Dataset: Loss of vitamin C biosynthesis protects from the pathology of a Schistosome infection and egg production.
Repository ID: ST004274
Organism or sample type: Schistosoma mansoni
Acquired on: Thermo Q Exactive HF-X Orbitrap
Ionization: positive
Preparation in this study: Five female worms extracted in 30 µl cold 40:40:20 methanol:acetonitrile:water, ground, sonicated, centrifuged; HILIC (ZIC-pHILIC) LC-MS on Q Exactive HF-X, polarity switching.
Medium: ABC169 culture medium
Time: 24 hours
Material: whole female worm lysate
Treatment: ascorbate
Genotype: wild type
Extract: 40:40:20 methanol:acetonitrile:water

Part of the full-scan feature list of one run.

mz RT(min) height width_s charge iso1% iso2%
183.061 12.77 8.8e4 25 - - -
370.294 12.77 8.7e4 110 - - -
339.970 12.77 6.4e4 8 - - -
212.100 12.79 1.6e5 13 - - -
224.127 12.79 1.3e5 16 - - -
148.060 12.81 8.8e4 16 - - -
110.060 12.83 1.6e5 25 - - -
213.159 12.83 1.2e5 18 - - -
252.143 12.85 9.5e4 14 - - -
136.075 12.85 7.5e4 28 - - -
148.096 12.85 7.4e4 10 - - -
136.086 12.87 7.7e4 36 - - -
202.107 12.87 6.4e4 14 - - -
185.092 12.87 5.3e4 6 - - -
187.126 12.89 1.8e5 18 - - -
118.084 12.89 1.6e5 15 - - -
212.089 12.89 1.3e5 16 - - -
124.039 12.89 1.2e5 17 - - -
194.153 12.89 9.3e4 67 - - -
94.929 12.89 8.1e4 74 - - -
214.098 12.89 8.0e4 28 - - -
333.168 12.89 7.3e4 24 - - -
142.086 12.89 5.5e4 12 - - -
254.160 12.91 7.1e4 7 - - -
112.075 12.91 6.9e4 40 - - -
244.190 12.91 6.7e4 7 - - -
126.102 12.93 1.8e5 45 - - -
195.122 12.93 1.2e5 48 - - -
193.001 12.93 1.1e5 52 - - -
310.200 12.93 1.0e5 100 - - -
87.055 12.93 7.3e4 96 - - -
150.112 12.93 7.1e4 13 - - -
256.983 12.96 7.1e4 31 - - -
118.110 12.98 1.1e5 22 - - -
173.134 12.98 8.6e4 8 - - -
170.092 13.00 1.5e5 52 - - -
225.413 13.00 1.3e5 21 - - -
112.050 13.00 9.2e4 67 - - -
212.152 13.00 8.3e4 95 - - -
194.081 13.00 7.2e4 21 - - -
